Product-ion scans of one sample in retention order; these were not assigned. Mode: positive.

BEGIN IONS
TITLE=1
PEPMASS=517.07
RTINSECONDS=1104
389.2461 27
453.2176 8
455.3120 8
459.0900 11
471.1583 18
473.3308 8
480.2027 8
481.1504 19
498.3257 44
499.1465 100
END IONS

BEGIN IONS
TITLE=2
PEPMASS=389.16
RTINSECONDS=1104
247.1458 16
261.8915 10
293.1490 7
333.0439 37
339.0592 7
342.9807 15
353.0793 28
357.1513 46
361.3981 8
371.1239 100
END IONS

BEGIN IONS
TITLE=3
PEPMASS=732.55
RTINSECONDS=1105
567.1938 9
605.2111 18
615.0353 10
688.6622 12
689.3693 9
695.9615 12
696.6615 34
714.0764 100
714.6260 48
732.5452 13
END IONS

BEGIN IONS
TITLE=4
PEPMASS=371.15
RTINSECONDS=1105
307.1769 7
311.1330 11
321.0098 8
325.2011 10
327.0933 8
335.0825 22
339.0911 22
352.2009 20
353.0647 100
354.0359 6
END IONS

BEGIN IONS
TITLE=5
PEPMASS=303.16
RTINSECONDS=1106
201.1221 13
203.1601 14
227.0546 20
242.9881 22
245.0350 50
257.0420 18
261.0502 83
267.1220 20
275.1202 11
285.0977 100
END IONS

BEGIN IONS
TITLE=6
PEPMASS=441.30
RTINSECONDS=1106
313.2221 7
314.1655 7
379.1759 6
381.0050 7
395.1234 17
397.2236 17
405.1626 16
413.0136 7
423.1326 100
424.1013 14
END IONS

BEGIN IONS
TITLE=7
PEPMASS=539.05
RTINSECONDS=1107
375.2237 3
411.1287 100
412.1039 6
474.9991 4
493.1514 6
495.2295 7
502.3479 4
503.1648 17
520.1170 20
521.1367 44
END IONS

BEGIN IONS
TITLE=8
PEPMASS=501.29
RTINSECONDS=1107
373.1371 37
374.1937 5
437.1810 9
439.3043 8
441.3383 8
455.2005 13
457.3018 8
465.0655 22
483.1098 100
484.1409 12
END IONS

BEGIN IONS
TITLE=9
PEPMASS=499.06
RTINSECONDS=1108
352.9427 7
371.1921 22
417.4445 7
453.1852 18
454.2916 6
455.1318 15
462.2069 9
463.2661 18
480.2710 23
481.0761 100
END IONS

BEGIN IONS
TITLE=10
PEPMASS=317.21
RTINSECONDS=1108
175.0217 7
229.0320 6
233.0450 6
239.1430 5
253.2256 12
257.1692 9
271.1795 45
281.1107 12
289.1878 6
299.0979 100
END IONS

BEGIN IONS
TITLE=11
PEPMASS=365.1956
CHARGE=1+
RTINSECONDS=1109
237.1211 7
301.2543 9
304.9767 9
311.0591 5
319.0682 13
329.1375 18
337.1753 5
346.2487 7
347.0996 100
348.2693 6
END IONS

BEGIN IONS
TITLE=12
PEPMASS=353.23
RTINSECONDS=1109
271.2097 5
307.0815 21
308.1282 8
309.0673 6
317.0255 23
321.1240 5
325.2252 5
334.3488 11
335.1130 100
336.1367 9
END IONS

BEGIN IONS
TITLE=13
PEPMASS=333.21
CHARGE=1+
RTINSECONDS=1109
144.0320 7
188.0270 14
255.1892 5
259.0237 6
269.1726 5
273.0095 9
287.1186 17
297.1068 20
301.1849 5
315.1155 100
END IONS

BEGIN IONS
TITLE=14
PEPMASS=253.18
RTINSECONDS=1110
153.0820 5
175.1555 5
192.9807 8
196.9820 4
207.0506 9
211.0269 4
217.0844 13
225.1269 6
235.1162 100
END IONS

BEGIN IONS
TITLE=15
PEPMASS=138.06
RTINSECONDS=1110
56.9537 4
72.0393 4
80.8877 4
93.0668 5
95.0955 8
95.9769 100
96.9226 53
110.1406 24
119.9705 35
123.1479 10
END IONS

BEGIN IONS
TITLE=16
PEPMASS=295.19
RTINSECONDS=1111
209.0018 6
235.1752 9
249.1872 16
251.1795 7
253.0806 9
259.0428 17
267.2294 16
276.3067 5
277.1453 100
278.0604 5
END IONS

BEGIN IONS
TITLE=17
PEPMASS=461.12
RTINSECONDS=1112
315.1310 12
333.0924 30
333.9501 11
397.1727 8
415.1504 26
416.2685 10
424.2312 11
425.0430 25
442.1763 53
443.1522 100
END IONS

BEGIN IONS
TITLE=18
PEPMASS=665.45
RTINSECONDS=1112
537.2165 12
538.2197 9
593.2963 9
607.4754 19
611.4557 15
629.1319 45
630.2504 18
646.6562 17
647.2641 100
648.2439 47
END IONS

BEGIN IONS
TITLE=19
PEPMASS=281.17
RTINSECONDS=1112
221.0129 12
223.1186 6
225.1522 4
235.0428 23
237.0582 10
239.1137 22
245.3073 21
253.1830 17
263.1013 100
264.0786 5
END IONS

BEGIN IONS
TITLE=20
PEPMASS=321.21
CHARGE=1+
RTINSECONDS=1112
257.1349 6
261.2701 7
263.0457 5
275.1818 18
277.1274 5
285.1765 15
289.0681 4
293.2398 4
303.0798 100
304.0631 4
END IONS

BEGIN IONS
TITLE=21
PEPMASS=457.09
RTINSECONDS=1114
283.1743 12
311.1569 27
329.1642 56
330.0147 7
393.0811 17
411.1517 21
413.2665 11
421.2516 23
438.2185 35
439.1008 100
END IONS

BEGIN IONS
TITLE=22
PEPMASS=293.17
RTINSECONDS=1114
219.2243 10
220.0575 11
231.0652 6
233.1502 6
237.0433 7
247.1670 17
249.1433 6
257.0715 14
265.0928 6
275.1166 100
END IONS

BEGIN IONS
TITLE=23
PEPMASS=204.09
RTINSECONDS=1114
83.9931 3
125.9916 60
138.0560 10
144.1568 3
148.0698 3
162.0068 5
167.9566 53
176.0709 10
185.9861 100
187.1702 9
END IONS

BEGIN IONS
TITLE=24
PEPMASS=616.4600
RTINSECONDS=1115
291.0432 11
425.2243 12
489.1450 21
570.2704 16
570.9967 8
573.2549 13
580.1768 14
581.2557 15
598.2524 73
599.1918 100
END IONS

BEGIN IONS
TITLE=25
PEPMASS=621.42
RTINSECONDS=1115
331.1786 9
447.3868 10
505.2857 8
563.4003 24
575.1884 9
575.9656 12
585.0662 22
602.7307 13
603.2640 100
604.1938 17
END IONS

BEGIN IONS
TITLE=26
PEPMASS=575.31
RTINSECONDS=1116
387.1064 5
401.1127 11
447.2115 13
529.3677 5
531.2366 5
538.5667 6
539.2643 40
556.4453 13
557.0958 100
558.1689 7
END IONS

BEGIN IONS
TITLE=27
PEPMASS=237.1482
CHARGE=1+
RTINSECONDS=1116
159.0396 6
176.9247 11
181.0935 7
191.1337 14
194.9928 11
201.1381 8
204.9486 7
209.0761 16
219.0247 100
220.1379 7
END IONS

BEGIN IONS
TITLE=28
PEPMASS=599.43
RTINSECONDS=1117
348.8814 7
471.2219 20
472.2770 7
519.3737 8
541.1054 7
553.2745 8
555.3576 17
563.1936 22
581.2007 100
582.0175 10
END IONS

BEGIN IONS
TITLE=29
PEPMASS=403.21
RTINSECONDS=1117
249.0191 7
257.1115 5
275.1846 11
276.1780 5
357.0830 13
359.0165 7
367.1012 14
371.1982 4
375.0907 4
385.1074 100
END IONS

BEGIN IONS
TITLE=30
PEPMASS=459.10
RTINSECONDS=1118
331.1589 19
332.1176 10
395.1805 12
399.2285 7
413.0936 26
421.9916 7
423.2617 25
431.0589 6
440.1878 33
441.1579 100
END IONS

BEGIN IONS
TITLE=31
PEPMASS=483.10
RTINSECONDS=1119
355.1266 100
419.1498 3
437.2807 6
439.2657 3
446.1375 4
447.1777 7
464.2364 10
465.1560 20
END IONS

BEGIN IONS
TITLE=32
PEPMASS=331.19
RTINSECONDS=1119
257.0674 9
267.1461 8
269.1129 5
271.1518 7
275.0570 4
285.1158 15
295.1645 27
299.1437 5
303.1117 8
313.0251 100
END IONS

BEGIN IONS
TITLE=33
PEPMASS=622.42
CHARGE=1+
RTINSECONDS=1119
494.0714 14
559.1153 19
564.4254 20
568.9808 12
577.0528 17
579.2152 13
586.2464 21
587.1026 34
604.0797 100
605.1319 25
END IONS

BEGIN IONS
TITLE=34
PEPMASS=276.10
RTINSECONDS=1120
136.9388 10
176.1709 9
186.0019 14
216.1155 16
220.1236 8
230.1772 31
233.9984 12
248.1439 17
257.1912 24
258.1215 100
END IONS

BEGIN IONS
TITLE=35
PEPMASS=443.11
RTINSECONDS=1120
251.0971 7
279.0891 8
297.1149 22
315.2082 54
316.0096 8
397.0486 15
399.3084 7
407.1094 12
424.1859 21
425.1299 100
END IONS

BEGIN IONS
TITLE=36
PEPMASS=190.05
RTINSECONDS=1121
134.1696 8
144.0346 14
146.0676 6
147.0507 8
147.9656 14
148.9016 100
161.0974 3
162.0661 19
171.9588 26
173.0827 15
END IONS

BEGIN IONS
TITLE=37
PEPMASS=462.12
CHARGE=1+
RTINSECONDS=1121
298.1297 10
316.1439 11
334.0776 10
416.1125 9
417.0931 9
425.1652 18
426.2219 14
443.1505 100
444.1408 80
445.2021 12
END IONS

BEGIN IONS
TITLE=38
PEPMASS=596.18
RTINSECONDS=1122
309.2498 42
450.0525 95
455.1370 100
551.3264 13
559.0245 12
560.3157 16
577.0613 27
577.5682 43
578.1420 67
579.0288 26
END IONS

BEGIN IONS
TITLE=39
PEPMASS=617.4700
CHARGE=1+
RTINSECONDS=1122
291.9137 6
489.4616 13
490.2871 10
555.2317 8
571.3284 5
573.4313 8
574.2852 7
581.1432 29
599.1581 100
600.1450 75
END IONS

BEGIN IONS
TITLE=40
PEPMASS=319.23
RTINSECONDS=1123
183.1535 7
197.0952 10
209.2129 5
223.1043 7
241.0952 8
255.1586 13
265.2566 7
273.0406 10
283.1722 32
301.1389 100
END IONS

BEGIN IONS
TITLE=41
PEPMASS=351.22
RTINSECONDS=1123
195.1705 3
286.9617 5
291.1163 6
297.2194 4
305.1216 19
307.2852 4
315.0252 15
323.1555 5
333.1004 100
END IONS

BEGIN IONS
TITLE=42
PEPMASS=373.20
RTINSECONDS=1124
291.2458 5
309.1556 24
313.1132 11
327.1793 47
328.1815 8
337.1204 22
341.1057 6
354.1775 15
355.0860 100
356.0456 7
END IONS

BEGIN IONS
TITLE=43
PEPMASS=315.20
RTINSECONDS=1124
241.0660 7
255.1671 10
259.1879 7
269.1465 25
271.1243 6
273.1046 8
278.9908 8
287.1046 10
297.1668 100
298.0158 5
END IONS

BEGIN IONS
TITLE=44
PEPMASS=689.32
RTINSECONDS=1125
543.2301 10
561.3359 100
562.2320 20
626.1761 9
643.0687 19
644.2870 8
653.1592 36
670.3741 41
671.1613 75
672.1583 20
END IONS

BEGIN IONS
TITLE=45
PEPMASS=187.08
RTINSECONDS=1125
104.9368 14
127.0687 15
129.1188 15
131.0019 100
141.0270 26
144.0474 22
145.0070 51
145.9228 28
159.1606 58
169.0279 70
END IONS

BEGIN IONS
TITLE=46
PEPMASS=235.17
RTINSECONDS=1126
135.1100 6
175.0272 21
177.0344 7
179.0350 39
189.0606 18
193.0839 18
199.2068 5
207.0910 19
217.0584 100
218.0795 11
END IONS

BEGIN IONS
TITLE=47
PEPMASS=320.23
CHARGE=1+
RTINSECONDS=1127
184.0392 6
198.1853 10
210.1318 7
224.1162 6
242.2054 10
256.1634 8
266.1957 11
284.1442 42
301.2307 6
302.1294 100
END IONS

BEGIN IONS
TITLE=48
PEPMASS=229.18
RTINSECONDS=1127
173.1161 4
183.0618 7
187.0563 11
193.0926 3
201.0513 7
211.0077 100
213.9325 4
END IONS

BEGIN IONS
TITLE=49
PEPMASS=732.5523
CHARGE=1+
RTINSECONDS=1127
587.3117 8
604.3681 20
652.0793 12
670.1223 7
678.2299 12
688.4478 28
695.9796 34
697.2475 23
714.1582 100
715.1107 25
END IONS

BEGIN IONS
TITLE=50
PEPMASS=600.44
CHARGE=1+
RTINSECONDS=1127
333.2096 8
425.2821 8
473.2703 23
554.8834 18
557.2601 10
564.2775 38
565.2508 20
568.2009 10
582.2296 100
583.1146 54
END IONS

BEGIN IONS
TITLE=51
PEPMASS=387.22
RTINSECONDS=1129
131.0098 6
144.9849 15
213.1232 6
227.2394 8
273.0995 15
305.2166 7
323.2812 7
341.2332 6
351.2126 8
369.1461 100
END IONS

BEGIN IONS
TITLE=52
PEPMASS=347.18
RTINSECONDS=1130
269.2553 7
283.1572 5
287.0596 11
301.0597 18
303.2104 8
311.1893 21
315.1687 6
319.2835 6
329.0826 100
329.8176 12
END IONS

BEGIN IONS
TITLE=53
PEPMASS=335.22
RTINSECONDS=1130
207.1046 4
271.2852 5
275.1855 7
277.0444 5
279.0407 4
289.1696 16
291.2505 5
299.2088 21
307.0467 5
317.1248 100
END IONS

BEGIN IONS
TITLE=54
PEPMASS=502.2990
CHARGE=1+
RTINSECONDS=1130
323.1741 22
374.1418 14
375.1893 23
415.3762 8
438.9576 12
458.2948 10
466.0841 11
467.2689 17
484.2002 100
485.1108 63
END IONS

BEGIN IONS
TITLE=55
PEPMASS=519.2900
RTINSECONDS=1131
354.9661 4
391.1827 21
457.2822 6
465.2410 8
473.3774 6
475.1747 6
483.2234 17
500.4077 8
501.1667 100
502.1661 5
END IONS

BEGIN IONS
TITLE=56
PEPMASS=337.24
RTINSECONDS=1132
191.0067 6
215.0491 11
221.0890 6
263.1180 5
283.1782 9
291.1940 15
301.0950 66
305.2281 7
319.1029 100
320.0315 6
END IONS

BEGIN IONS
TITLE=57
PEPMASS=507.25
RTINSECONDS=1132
379.0776 7
443.2527 8
445.1063 9
453.1788 7
461.0741 7
462.9818 7
471.2237 24
488.2930 9
489.1198 100
489.8750 10
END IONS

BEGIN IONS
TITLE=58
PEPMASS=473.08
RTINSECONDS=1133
315.1671 10
345.1943 13
346.1353 9
409.0587 9
427.1027 21
429.2291 10
436.2426 9
437.1225 42
454.2950 42
455.1553 100
END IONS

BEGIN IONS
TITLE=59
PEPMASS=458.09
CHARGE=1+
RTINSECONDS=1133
283.1095 12
311.1439 12
312.2107 18
329.1266 37
330.2233 23
411.1931 13
413.1424 12
421.2387 12
439.1318 100
440.1368 38
END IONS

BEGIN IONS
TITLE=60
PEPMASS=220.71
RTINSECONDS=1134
160.9955 23
174.9899 16
176.1236 11
177.1391 20
178.1460 14
179.0277 14
193.1167 27
202.0685 64
203.0206 100
204.0799 19
END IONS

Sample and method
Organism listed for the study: Coral reef sea water
MS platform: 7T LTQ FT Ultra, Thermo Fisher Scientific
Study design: Dissolved organic matter in reef seawater was profiled to test how sponge metabolism changes its composition. Seawater entering (inhalant) and exiting (exhalent) two Caribbean sponge species was compared with off reef seawater.
Sample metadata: material: seawater dissolved organic matter extract; treatment: off reef seawater; setting: near-shore hard bottom reef; method: reverse phase LC, positive ESI, FT-ICR
Study: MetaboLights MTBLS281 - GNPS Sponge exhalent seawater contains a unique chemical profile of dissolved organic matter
